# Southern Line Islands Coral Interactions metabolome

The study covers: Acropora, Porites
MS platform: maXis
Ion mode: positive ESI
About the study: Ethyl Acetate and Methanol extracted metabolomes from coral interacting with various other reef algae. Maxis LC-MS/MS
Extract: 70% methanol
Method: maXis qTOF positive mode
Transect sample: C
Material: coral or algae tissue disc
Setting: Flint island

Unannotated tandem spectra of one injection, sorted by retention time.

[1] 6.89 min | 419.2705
[107.0932,1597]
[123.0872,1355]
[146.9804,2108]
[164.9780,1716]
[221.0504,1476]
[229.1396,1777]
[271.2017,1687]
[309.2125,1927]
[313.9831,1747]
[419.2745,9999]

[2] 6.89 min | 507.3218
[104.1075,1187]
[184.0810,1173]
[416.0761,838]
[442.1536,796]
[445.2669,1830]
[447.2642,810]
[477.1654,880]
[504.8023,838]
[505.3250,1522]
[507.3268,9999]

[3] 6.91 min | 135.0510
[106.0656,9999]
[119.0618,2778]
[121.0926,3264]
[122.0799,2568]

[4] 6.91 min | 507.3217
[104.1072,1461]
[131.0896,1405]
[180.9729,1405]
[305.1880,1658]
[313.2800,2051]
[341.1777,1405]
[370.7961,1629]
[446.2697,2668]
[505.3349,1770]
[507.3279,9999]

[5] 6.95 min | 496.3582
[95.0837,4328]
[104.1051,9999]
[109.0985,6493]
[184.0759,5224]
[236.1483,8954]
[284.1427,5371]
[298.0820,4253]
[409.2899,8803]
[482.3894,6493]
[494.3595,4924]

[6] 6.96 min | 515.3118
[104.1074,1631]
[127.0360,1538]
[249.0355,1570]
[283.2747,1538]
[291.2221,1570]
[379.1806,1538]
[386.0638,1570]
[457.2680,1507]
[511.5743,1507]
[515.3190,9999]

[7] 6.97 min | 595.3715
[123.0367,7760]
[165.0859,8448]
[257.1380,8448]
[277.1842,8623]
[310.2029,9486]
[321.1117,7589]
[321.3685,8106]
[378.7001,8794]
[389.1791,9999]
[593.3335,7931]

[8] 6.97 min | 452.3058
[111.1224,3525]
[191.1896,2658]
[258.2307,2773]
[280.3000,9999]
[291.1270,3352]
[299.3104,2890]
[369.1706,2600]
[375.8972,2832]
[387.1557,2658]
[450.7821,3005]

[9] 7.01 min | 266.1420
[98.9813,9999]
[116.9991,4025]
[135.1150,2727]
[147.0269,3051]
[149.0174,3310]
[151.1485,3247]
[183.0866,5258]
[199.0483,2597]
[221.1481,2922]
[264.1583,2922]

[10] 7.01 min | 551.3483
[166.9576,1752]
[184.0007,1861]
[199.0371,1970]
[236.1476,5473]
[270.3103,1788]
[349.1795,1935]
[441.8541,2007]
[532.3998,4707]
[548.3900,1752]
[551.3539,9999]

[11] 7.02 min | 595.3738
[99.0444,3877]
[135.0502,2925]
[226.9515,2788]
[270.3191,3469]
[301.1339,2856]
[311.0790,3198]
[313.2699,3130]
[365.1727,3130]
[592.3497,4284]
[595.3799,9999]

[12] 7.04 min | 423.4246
[104.1030,3698]
[140.1416,9999]
[150.0932,4177]
[155.0716,3081]
[191.0184,3357]
[214.0141,3493]
[275.8495,3220]
[315.0019,4177]
[315.1891,3698]
[421.2824,5136]

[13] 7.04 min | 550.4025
[123.0452,1794]
[151.0800,1424]
[193.1230,1623]
[236.1499,9999]
[373.1151,1367]
[454.1508,1452]
[493.2688,1424]
[532.4053,1681]
[548.3908,1653]
[550.4071,6581]

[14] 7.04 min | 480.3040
[224.1416,2431]
[249.1038,2110]
[279.1617,2064]
[313.2698,2339]
[322.1637,2110]
[339.2894,9999]
[340.2900,3303]
[382.1307,2431]
[405.8077,2614]
[460.1298,2110]

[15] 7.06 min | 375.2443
[120.0802,6345]
[131.0757,7301]
[147.1232,8095]
[191.1774,6663]
[202.0806,7614]
[227.0677,7301]
[249.1204,9999]
[277.2058,6506]
[319.1812,6980]
[338.0367,6506]

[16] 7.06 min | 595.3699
[119.0964,2727]
[220.0743,2627]
[227.2087,2323]
[245.1202,2524]
[270.3153,6918]
[297.1741,2827]
[312.1989,2323]
[371.1713,2878]
[429.2710,2424]
[595.3762,9999]

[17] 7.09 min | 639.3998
[301.1412,3547]
[307.1381,3152]
[335.1193,2561]
[349.1860,3300]
[361.1931,4531]
[363.1457,3596]
[364.2101,2364]
[637.3806,2364]
[637.4158,2512]
[639.4070,9999]

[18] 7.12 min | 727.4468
[194.0894,4951]
[199.9927,4077]
[236.2038,4758]
[253.1756,5146]
[292.1863,4174]
[317.1884,4272]
[376.2508,6503]
[419.1762,7475]
[590.2097,4272]
[727.4485,9999]

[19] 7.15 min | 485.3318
[104.1098,7592]
[157.1032,4260]
[184.0871,4536]
[205.0912,4353]
[383.1579,9999]
[383.7315,4443]
[401.1774,8056]
[437.1932,6664]
[445.2659,7963]
[449.2693,5092]

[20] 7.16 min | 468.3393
[98.9850,3838]
[117.0917,2778]
[123.0805,3789]
[163.8755,3029]
[177.0559,2575]
[294.3159,9999]
[295.3166,4343]
[312.3283,4191]
[360.9441,2627]
[406.8469,2627]

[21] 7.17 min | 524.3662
[137.1283,2016]
[184.0719,9999]
[236.1534,2983]
[295.1199,1976]
[361.6894,2178]
[371.1608,2218]
[419.3157,2419]
[435.2920,2137]
[435.3556,2419]
[522.3341,3186]

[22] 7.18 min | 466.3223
[124.0186,1162]
[155.0095,1821]
[294.3160,9999]
[295.3204,3061]
[312.3271,2805]
[313.3278,1128]
[337.1699,1061]
[392.2952,1966]
[463.3043,3308]
[464.3061,6679]

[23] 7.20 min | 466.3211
[155.0107,1147]
[294.3148,9999]
[295.3173,2922]
[296.3228,696]
[312.3284,3391]
[313.3296,1705]
[448.3220,686]
[463.3028,5834]
[464.3075,4069]
[466.3279,745]

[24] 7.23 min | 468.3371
[112.1208,844]
[155.0094,1258]
[294.3155,9999]
[295.3199,2246]
[312.3243,1459]
[313.3250,1044]
[319.0165,801]
[392.2870,1216]
[466.2971,744]
[466.3301,758]

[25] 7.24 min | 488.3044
[164.0103,5576]
[294.3370,5288]
[365.1435,7114]
[367.2404,5097]
[401.1565,6059]
[430.8566,6249]
[431.2781,6152]
[445.2690,4904]
[446.2978,5385]
[447.2799,9999]

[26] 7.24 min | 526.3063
[104.1049,7548]
[106.0533,3354]
[155.0155,4194]
[173.0254,3095]
[175.1514,3806]
[184.0742,9999]
[225.1437,3032]
[341.3055,6967]
[375.2437,3225]
[469.2766,3547]

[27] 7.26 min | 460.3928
[107.0932,7880]
[165.0897,9609]
[177.0931,9999]
[185.0904,8461]
[276.1903,8461]
[403.2730,8071]
[403.3219,8263]
[404.7862,9418]
[417.1854,9227]
[451.2714,9227]

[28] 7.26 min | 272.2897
[105.0699,4057]
[118.9200,9999]
[136.9286,8300]
[154.9503,9340]
[172.9486,4528]
[183.8981,4150]
[185.1175,4433]
[219.1636,4150]
[237.1167,4528]
[268.8372,4340]

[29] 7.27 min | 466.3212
[98.9844,575]
[155.0114,1056]
[294.3163,9999]
[295.3201,2442]
[312.3254,3964]
[313.3289,890]
[392.2921,1064]
[393.2920,583]
[463.2987,906]
[464.3043,1852]

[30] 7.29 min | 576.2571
[135.0781,1893]
[155.0137,2680]
[216.0635,2524]
[302.1470,2145]
[372.2256,7284]
[374.2252,9999]
[375.2325,2680]
[392.2379,2019]
[477.1575,2334]
[526.2333,2272]

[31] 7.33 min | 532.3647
[104.1071,4336]
[133.0709,1604]
[373.6543,1730]
[407.8118,1604]
[447.2920,1478]
[473.3033,9999]
[474.3022,2556]
[474.3561,1578]
[475.3122,1904]
[532.3593,1780]

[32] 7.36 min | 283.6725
[104.1089,9999]
[127.0399,6493]
[145.0615,6103]
[167.1090,7792]
[185.7784,6362]
[198.9412,7011]
[214.1622,8310]
[219.1720,5712]
[225.9148,8051]
[268.2973,9481]

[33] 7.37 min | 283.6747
[91.0572,8910]
[136.9394,8910]
[173.0374,9272]
[178.0981,9818]
[204.9232,9638]
[214.1071,9272]
[230.9476,9091]
[235.0704,9999]
[239.0973,9638]
[259.0780,9452]

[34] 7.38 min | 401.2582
[119.0879,4802]
[127.0198,3701]
[169.1065,4646]
[227.1503,4331]
[231.0958,3857]
[265.2136,4331]
[286.3134,4253]
[302.1499,4172]
[396.0555,3779]
[399.3107,9999]

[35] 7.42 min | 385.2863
[120.0915,8041]
[121.1013,7843]
[125.0604,9999]
[128.0608,8238]
[164.0999,8825]
[166.1562,8628]
[178.0958,8628]
[306.1248,9022]
[325.1575,8041]
[340.2005,9022]

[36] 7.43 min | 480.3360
[123.0409,2464]
[169.0370,2132]
[256.1172,2228]
[308.3310,9999]
[309.3430,3318]
[313.0764,2417]
[319.1097,2037]
[391.2542,2085]
[477.3154,4360]
[478.3175,2180]

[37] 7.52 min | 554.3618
[107.0868,3191]
[111.0863,2883]
[165.8148,3435]
[187.1237,3374]
[195.1221,3005]
[225.1257,3557]
[332.7372,3803]
[551.3552,3620]
[552.4216,4111]
[554.3646,9999]

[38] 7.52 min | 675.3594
[117.0893,4328]
[137.0628,3962]
[153.8741,2927]
[339.1945,3049]
[349.1745,9999]
[349.2761,3110]
[374.2998,3537]
[392.3055,3415]
[452.3449,3049]
[497.0148,3110]

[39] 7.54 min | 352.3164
[93.0732,4365]
[95.0854,7065]
[109.0998,9999]
[117.0398,4443]
[123.0781,5395]
[154.9425,4443]
[170.1121,4206]
[192.9624,4682]
[251.1653,4602]
[335.2973,3967]

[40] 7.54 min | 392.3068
[119.0118,4284]
[120.8887,3864]
[128.0447,3864]
[137.0954,3864]
[165.0596,3950]
[256.9996,3950]
[262.1805,9999]
[287.0141,4790]
[292.2406,3950]
[390.2650,8656]

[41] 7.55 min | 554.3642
[284.1887,3449]
[308.1552,3310]
[324.1920,3942]
[335.2872,3239]
[461.3039,3520]
[471.4132,3310]
[504.2247,3662]
[505.3650,3098]
[521.3511,3591]
[554.3633,9999]

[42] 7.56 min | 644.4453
[104.1069,4055]
[123.0825,3217]
[195.0054,3635]
[270.8244,3706]
[293.1430,3567]
[306.9394,3567]
[455.5551,3567]
[487.2745,3076]
[571.1801,3357]
[644.4518,9999]

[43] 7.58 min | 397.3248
[114.0916,9999]
[123.1137,4599]
[125.0892,4599]
[175.1095,5000]
[179.0984,4199]
[189.0101,4899]
[204.9832,4399]
[252.1667,4399]
[353.3687,4699]
[395.3036,4699]

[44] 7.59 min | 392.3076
[149.0219,6474]
[179.0400,3935]
[250.0568,4343]
[261.8087,3852]
[262.1789,6557]
[263.1178,4016]
[263.1869,4099]
[276.1375,3769]
[276.1904,9999]
[331.1824,3852]

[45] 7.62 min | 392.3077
[105.0696,3388]
[166.1018,4379]
[209.0721,3471]
[212.1396,3388]
[219.9032,4296]
[262.1795,9999]
[276.1956,4379]
[279.7867,3388]
[363.1815,3801]
[387.9843,3718]

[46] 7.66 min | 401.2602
[141.0531,4084]
[151.1498,3999]
[159.0729,4665]
[172.0991,4751]
[197.0933,3916]
[220.9441,3916]
[221.0891,4084]
[341.2293,3999]
[362.8794,4416]
[399.3072,9999]

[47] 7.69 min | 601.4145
[117.0929,8388]
[133.0982,8066]
[181.1017,7416]
[195.1129,9999]
[233.0882,8549]
[235.1212,7904]
[326.2061,7743]
[341.1774,9032]
[456.2869,7416]
[531.3430,7904]

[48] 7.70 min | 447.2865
[137.0560,7675]
[157.0833,9101]
[173.1476,7495]
[187.0914,7675]
[231.1384,7675]
[232.9667,7495]
[279.1187,9999]
[325.8503,7851]
[331.2112,7675]
[383.1781,8925]

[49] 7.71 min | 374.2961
[133.0661,7404]
[170.0113,7035]
[182.9978,7404]
[190.0926,8515]
[203.1778,7956]
[221.8828,9999]
[232.1018,8888]
[237.1075,8888]
[252.1920,9813]
[290.1728,7956]

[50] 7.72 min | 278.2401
[91.0535,4536]
[95.0933,6699]
[97.0637,4638]
[98.9732,5053]
[109.0984,4741]
[149.0246,9999]
[166.0921,4741]
[168.0834,4638]
[217.0883,4846]
[252.1762,5258]

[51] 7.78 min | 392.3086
[113.0649,589]
[126.9682,567]
[149.0184,600]
[151.0954,677]
[157.1006,567]
[192.1296,567]
[262.1771,9999]
[263.1810,1788]
[276.1909,1189]
[277.1910,800]

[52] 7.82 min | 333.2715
[122.0206,1793]
[139.0038,1749]
[140.9867,1793]
[153.0237,3183]
[153.0926,2152]
[207.1287,1793]
[219.0838,1838]
[224.1272,9999]
[303.1819,2063]
[331.2196,1883]

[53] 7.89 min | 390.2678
[149.0284,7594]
[173.0611,7594]
[213.0746,7594]
[233.2310,7404]
[253.8667,7778]
[275.1195,8144]
[289.1801,9075]
[307.1352,8702]
[322.3960,9999]
[351.6870,8702]

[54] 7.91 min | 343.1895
[133.9631,8234]
[161.1329,9020]
[171.1031,8036]
[173.0901,8822]
[179.0400,8234]
[212.9238,9999]
[222.1439,9213]
[257.1311,8431]
[269.0531,8431]
[327.2173,8234]

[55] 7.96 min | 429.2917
[125.1382,9506]
[138.0669,8525]
[199.1617,9999]
[219.1253,7870]
[235.1226,7870]
[251.1658,7211]
[261.1389,7377]
[277.9528,7870]
[371.0421,7870]
[427.2360,8852]

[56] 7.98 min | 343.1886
[99.9636,7822]
[121.0990,8180]
[123.0804,8545]
[133.0499,8180]
[169.0341,9999]
[186.9279,8728]
[202.0811,7639]
[230.0351,8910]
[231.0800,8728]
[239.2328,8728]

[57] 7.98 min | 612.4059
[123.1136,4846]
[159.0650,5153]
[211.1555,4744]
[266.2162,5052]
[311.1595,4947]
[325.1750,5052]
[420.4026,4947]
[554.3423,4744]
[609.2698,5566]
[610.2844,9999]

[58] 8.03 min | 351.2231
[109.1023,3786]
[123.0826,5000]
[128.1145,3571]
[135.0824,3857]
[167.1476,3999]
[179.1444,9999]
[185.9982,3427]
[265.1097,3642]
[273.1451,3501]
[313.2024,3713]

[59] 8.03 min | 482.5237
[125.1313,2048]
[155.1507,2097]
[181.0827,2243]
[185.1414,2829]
[238.1225,2195]
[254.2911,2585]
[282.3162,2243]
[390.0534,2634]
[464.5201,2097]
[482.5264,9999]

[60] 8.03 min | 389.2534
[153.0210,3635]
[159.0875,5122]
[169.1608,3554]
[191.1116,3554]
[243.1365,3635]
[247.2034,3718]
[269.2055,4213]
[343.1925,9999]
[387.2440,5703]
[387.2714,3388]

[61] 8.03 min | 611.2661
[155.0714,1350]
[179.1701,1405]
[264.1869,1708]
[295.1297,1377]
[529.3480,9999]
[530.3530,3195]
[531.3438,1405]
[552.3566,1322]
[565.1865,1377]
[609.2791,6088]

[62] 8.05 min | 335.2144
[95.0855,3979]
[98.9810,4489]
[105.0168,6225]
[147.0799,5102]
[168.0213,4082]
[191.0568,4794]
[209.0725,4082]
[224.1288,9999]
[277.1468,4592]
[294.1870,5000]

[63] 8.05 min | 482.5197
[107.0828,5111]
[123.0385,5333]
[159.0776,6002]
[208.1354,8001]
[222.1020,5000]
[258.2780,5891]
[349.2118,9999]
[357.2928,5333]
[393.2444,5333]
[464.5212,9555]

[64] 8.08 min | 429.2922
[125.1426,8149]
[164.1635,9628]
[177.1221,8149]
[208.1124,8334]
[226.1664,9999]
[234.9210,9257]
[311.3281,7963]
[343.2023,8520]
[349.2090,8334]
[427.3155,9076]

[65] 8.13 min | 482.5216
[199.0620,7459]
[246.1157,7966]
[256.1039,7966]
[282.3158,7459]
[296.1599,7628]
[301.1438,7628]
[372.8495,8304]
[415.1747,7628]
[419.1831,9999]
[464.5341,8473]

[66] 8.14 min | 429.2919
[142.0756,9228]
[151.0355,8271]
[175.1300,9228]
[235.1554,9423]
[239.1276,9999]
[318.2203,8271]
[359.2322,8651]
[383.2159,8847]
[386.1946,8461]
[414.3958,8651]

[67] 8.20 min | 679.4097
[123.0824,3796]
[161.1324,3291]
[226.9569,3227]
[325.2785,3100]
[349.1972,2785]
[364.2861,3481]
[428.9455,2849]
[499.2800,2849]
[578.9101,2849]
[679.4180,9999]

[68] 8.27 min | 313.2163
[127.0401,9999]
[149.0469,2644]
[159.0626,5039]
[185.1362,2893]
[209.1013,4462]
[219.0927,4545]
[221.1006,3635]
[234.1346,3056]
[235.0858,2644]
[236.1221,4133]

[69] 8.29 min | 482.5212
[153.0900,1254]
[188.8265,1204]
[230.2449,1990]
[255.2817,1695]
[282.3095,1155]
[325.0634,1204]
[377.2203,1179]
[464.5143,1744]
[465.5254,2654]
[482.5268,9999]

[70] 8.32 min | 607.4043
[107.0870,1969]
[136.1163,2008]
[177.1275,2243]
[271.1099,1811]
[289.1328,1771]
[297.1750,2204]
[305.2233,1771]
[461.7922,1811]
[551.3896,1889]
[607.4083,9999]

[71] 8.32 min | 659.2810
[119.0859,3403]
[124.0474,3689]
[175.1095,3403]
[278.9092,3689]
[301.2099,3403]
[306.1733,3474]
[339.2794,4397]
[423.1539,3261]
[657.4223,7944]
[659.2843,9999]

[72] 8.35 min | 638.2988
[155.1089,3623]
[179.0719,3938]
[226.9516,3542]
[349.2243,4094]
[389.2528,3701]
[525.1848,3701]
[581.2460,9999]
[582.2485,5039]
[635.9512,3701]
[636.4083,3623]

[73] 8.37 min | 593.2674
[137.1070,1643]
[295.1925,1615]
[338.2017,1755]
[349.2122,2173]
[509.9749,1782]
[531.3406,2229]
[590.3646,2479]
[591.2588,1866]
[591.4062,1671]
[593.2704,9999]

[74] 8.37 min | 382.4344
[112.9886,3100]
[124.1180,3796]
[186.2371,3481]
[191.1858,3037]
[255.1140,3037]
[295.1957,8163]
[296.1973,3164]
[313.2013,5126]
[314.2093,3037]
[382.4356,9999]

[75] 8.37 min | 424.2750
[149.0972,4077]
[167.0421,4538]
[172.1090,3999]
[223.0549,4077]
[227.0826,4306]
[235.1262,3691]
[245.1173,4077]
[295.1948,9999]
[313.2035,7616]
[331.2161,5463]

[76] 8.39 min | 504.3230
[151.1484,8205]
[165.0925,7312]
[301.2199,6714]
[414.9831,7607]
[417.3747,7312]
[444.3128,7458]
[444.3597,7312]
[501.2827,7312]
[501.3746,9999]
[501.4041,7013]

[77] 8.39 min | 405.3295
[109.1000,4787]
[164.0985,5214]
[223.1021,6596]
[242.9312,4787]
[250.1777,7338]
[273.3387,6274]
[274.1356,6703]
[275.1284,5000]
[293.1340,5000]
[403.3202,9999]

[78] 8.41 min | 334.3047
[95.0816,1867]
[96.0896,1721]
[109.1024,1611]
[133.0178,1941]
[133.0981,2636]
[136.1139,1648]
[146.1111,2270]
[149.1340,1611]
[240.2714,1867]
[332.3274,9999]

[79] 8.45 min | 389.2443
[119.0406,7368]
[168.9855,9999]
[171.0097,7192]
[172.0028,9122]
[186.0886,7192]
[194.1151,8069]
[267.2150,7192]
[296.1919,7894]
[333.1964,7368]
[385.1905,7368]

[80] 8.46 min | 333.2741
[105.0712,7719]
[114.9116,6303]
[119.0425,6410]
[121.1042,7392]
[123.1158,5976]
[149.1341,9999]
[227.1525,5869]
[251.2951,7499]
[279.1287,5869]
[331.2185,7172]

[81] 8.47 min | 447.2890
[163.1095,2597]
[189.1607,2768]
[223.0881,3108]
[264.1292,2712]
[401.1822,2656]
[445.2294,3615]
[445.2755,2656]
[445.3378,3559]
[445.3731,3051]
[447.2909,9999]

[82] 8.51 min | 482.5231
[226.2558,904]
[254.2822,2284]
[255.2912,772]
[258.2773,1150]
[282.3089,550]
[371.2252,501]
[464.5233,1084]
[465.5397,485]
[466.5380,583]
[482.5291,9999]

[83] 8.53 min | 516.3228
[158.9648,2697]
[248.1277,5502]
[266.1408,4284]
[305.1747,2805]
[333.1738,2697]
[404.2009,5449]
[427.3487,4179]
[447.2761,3332]
[456.3047,5610]
[516.3303,9999]

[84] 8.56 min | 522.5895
[101.0614,802]
[128.9544,785]
[166.9888,965]
[210.0903,851]
[395.3124,785]
[431.3872,752]
[482.4686,851]
[506.5355,769]
[520.3061,818]
[522.5958,9999]

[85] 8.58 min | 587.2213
[135.1219,1582]
[275.1887,1554]
[291.1668,1780]
[300.7056,2287]
[421.2544,2062]
[511.2015,1582]
[543.2383,2287]
[584.8770,1892]
[585.3599,2147]
[587.2267,9999]

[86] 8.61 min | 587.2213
[113.9979,1650]
[242.1061,1844]
[511.2111,1942]
[511.2272,1618]
[527.3671,2038]
[544.2454,1586]
[584.8687,1974]
[585.3761,2330]
[585.4574,2265]
[587.2273,9999]

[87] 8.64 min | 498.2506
[149.1314,6000]
[221.1181,5292]
[226.9573,9999]
[311.1382,5766]
[347.1438,7411]
[357.2022,8471]
[363.0681,6235]
[463.4096,5175]
[495.2255,5766]
[495.2937,6469]

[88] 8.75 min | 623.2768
[134.9969,5134]
[226.9524,5224]
[352.8897,5497]
[411.4927,5676]
[453.2094,5497]
[511.5611,6578]
[545.2546,7026]
[546.2617,8017]
[573.2509,6667]
[605.2709,9999]

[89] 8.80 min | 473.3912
[109.1002,3481]
[161.0592,2849]
[172.1187,4682]
[174.1334,3037]
[305.0983,3164]
[321.1423,3037]
[361.1575,3796]
[401.2173,5698]
[471.3795,6010]
[473.3972,9999]

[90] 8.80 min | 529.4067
[162.0636,6302]
[181.0532,6438]
[183.0619,9455]
[185.0784,6850]
[189.0307,6302]
[225.0779,9999]
[247.1346,6574]
[375.3786,6438]
[527.2850,6714]
[527.4058,7262]

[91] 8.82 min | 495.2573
[97.0674,6986]
[123.1200,7619]
[145.1069,7143]
[179.0847,9362]
[193.0452,7462]
[226.9452,7619]
[263.1396,6825]
[371.4360,7619]
[417.3345,7301]
[479.5372,9999]

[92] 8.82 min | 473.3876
[83.0244,5556]
[172.1176,6203]
[227.0288,5556]
[263.1299,5276]
[268.1417,5650]
[270.0386,4814]
[335.1375,5276]
[361.1541,9999]
[471.2589,6386]
[471.3684,4908]

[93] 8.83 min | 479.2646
[137.1349,1684]
[226.2533,2375]
[230.2474,3315]
[254.2832,9862]
[258.2819,8285]
[282.3148,7128]
[422.2648,1629]
[464.5162,9999]
[477.3106,3176]
[479.2607,3232]

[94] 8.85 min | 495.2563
[90.9811,2301]
[109.0990,2534]
[157.0680,2629]
[179.1434,2207]
[220.9365,2910]
[256.2639,5068]
[358.3126,2253]
[371.2329,2253]
[436.8344,2207]
[495.2588,9999]

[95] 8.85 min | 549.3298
[127.0758,2416]
[226.1062,2561]
[262.1784,2754]
[448.3558,2270]
[487.3754,3574]
[492.5482,2754]
[507.3130,2319]
[547.3430,2512]
[547.4306,3525]
[549.3293,9999]

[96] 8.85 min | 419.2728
[124.0427,5789]
[149.1410,6841]
[216.9206,8160]
[229.1964,5924]
[281.0667,6711]
[303.2126,6711]
[307.1172,5659]
[310.3661,5789]
[392.2947,9999]
[417.2534,9738]

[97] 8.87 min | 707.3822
[115.0715,8978]
[207.1027,9186]
[253.1375,8572]
[297.0785,8779]
[317.2060,9393]
[369.8845,8779]
[377.2899,9999]
[389.3069,9800]
[503.3492,8978]
[704.3524,8978]

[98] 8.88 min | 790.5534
[95.0698,6064]
[173.1237,6489]
[184.0719,9999]
[186.1204,5639]
[308.1542,6596]
[482.5229,9467]
[483.5384,5639]
[510.5776,7128]
[547.4326,5532]
[790.5609,6381]

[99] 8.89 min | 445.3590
[233.1094,698]
[268.1879,744]
[309.1511,744]
[348.3095,729]
[363.2429,790]
[379.2491,698]
[405.1864,698]
[442.7496,698]
[443.3465,1271]
[445.3647,9999]

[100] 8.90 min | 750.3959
[117.0917,1922]
[309.2141,1731]
[331.2726,1794]
[413.2348,1634]
[417.3476,1922]
[709.3793,9999]
[710.3831,5546]
[711.3787,5322]
[712.3815,1699]
[747.4992,2340]

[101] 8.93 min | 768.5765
[148.1586,855]
[158.9623,1694]
[184.0728,9999]
[185.0747,855]
[194.1617,822]
[207.1375,806]
[237.0921,954]
[255.1178,839]
[258.2780,1036]
[768.5844,1086]

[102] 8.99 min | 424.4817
[102.9221,1451]
[135.1215,1161]
[137.1279,1267]
[149.1302,1372]
[199.1712,1187]
[227.1427,1372]
[299.1331,1556]
[309.1363,1293]
[339.3407,1293]
[424.4840,9999]

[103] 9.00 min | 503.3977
[95.1066,3969]
[189.0944,3510]
[223.0944,4199]
[333.1654,3740]
[394.2189,4504]
[447.4094,3740]
[500.4857,3816]
[501.3884,9999]
[501.4658,6030]
[503.4040,6718]

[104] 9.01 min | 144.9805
[103.9560,9999]
[105.9525,6059]
[118.0411,4423]
[121.9683,4423]
[131.0602,4135]
[131.9606,3654]
[132.0805,3462]
[133.9559,3462]

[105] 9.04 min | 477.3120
[155.0566,3125]
[171.0654,4250]
[235.0611,3061]
[268.0443,4563]
[341.1674,3938]
[365.1894,7875]
[415.3531,3313]
[417.3038,5063]
[475.3724,4187]
[477.3164,9999]

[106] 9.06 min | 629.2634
[245.0957,1671]
[355.0672,2103]
[371.1488,1527]
[626.5312,1758]
[627.2439,1844]
[627.4623,2450]
[627.4980,2046]
[627.5175,1787]
[627.5296,1902]
[629.2679,9999]

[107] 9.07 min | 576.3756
[144.0766,7084]
[188.1107,9999]
[225.1437,7778]
[277.0902,6943]
[293.1260,6806]
[393.3033,6943]
[400.3249,6664]
[487.3405,7636]
[573.4436,7221]
[574.4135,9164]

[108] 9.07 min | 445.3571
[123.0804,7797]
[125.0957,7797]
[149.0439,6949]
[153.0974,7121]
[174.9407,8474]
[243.9255,6949]
[305.1672,8136]
[380.2571,8136]
[403.2772,7797]
[443.3081,9999]

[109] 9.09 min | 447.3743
[107.9680,4816]
[179.1460,4091]
[194.1280,4816]
[293.1701,3907]
[322.9602,4635]
[359.2502,6273]
[387.2829,4363]
[429.3167,4091]
[445.2662,7361]
[445.3659,9999]

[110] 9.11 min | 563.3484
[179.0687,1777]
[197.0791,9999]
[226.9491,1659]
[239.0917,1682]
[391.2063,1991]
[448.2629,1825]
[560.3924,2203]
[561.3356,2369]
[561.3983,4431]
[563.3552,9242]

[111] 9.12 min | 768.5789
[137.0952,867]
[158.9618,1015]
[184.0737,9999]
[185.0745,1489]
[255.1392,998]
[305.2188,851]
[326.0648,884]
[489.2470,1146]
[688.3167,900]
[765.4709,965]

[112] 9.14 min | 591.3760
[237.1069,2491]
[298.3116,2395]
[329.2465,1877]
[361.2195,2751]
[545.3610,1813]
[588.4460,1942]
[589.2743,1974]
[589.4213,3108]
[589.4757,3042]
[591.3832,9999]

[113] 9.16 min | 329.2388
[110.1110,9151]
[119.0858,9999]
[203.0981,9575]
[221.1035,9361]
[229.0973,4468]
[271.2769,5745]
[273.1356,5321]
[285.3007,6169]
[326.3353,6169]
[327.2564,8084]

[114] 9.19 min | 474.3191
[153.0553,4797]
[171.0647,2474]
[172.1171,1185]
[305.1318,4543]
[361.1931,9999]
[362.1931,1889]
[362.2213,1575]
[365.1975,1185]
[417.3004,2159]
[418.2593,1889]

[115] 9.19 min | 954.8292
[422.3319,931]
[473.3195,965]
[477.3158,1138]
[478.3189,2173]
[482.5293,9999]
[483.5367,2602]
[484.5320,1379]
[487.2935,862]
[558.9030,931]
[771.8810,914]

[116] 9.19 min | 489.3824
[123.0424,4284]
[305.1263,3808]
[361.1946,9999]
[362.2037,4643]
[375.3334,4047]
[417.2556,8808]
[419.2593,5000]
[487.3325,3808]
[487.4014,4821]
[487.4179,3750]

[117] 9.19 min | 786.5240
[290.7802,9330]
[414.2638,9999]
[425.2574,8266]
[477.2954,6132]
[477.3250,8798]
[482.7610,6533]
[513.9442,6664]
[772.5005,6000]
[783.1722,8935]
[784.1926,8534]

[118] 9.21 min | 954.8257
[378.9082,1236]
[435.9206,1291]
[477.3181,1977]
[478.3275,2610]
[479.3224,1456]
[482.5300,9999]
[483.3492,1291]
[483.5340,5112]
[563.3625,2060]
[569.4019,1401]
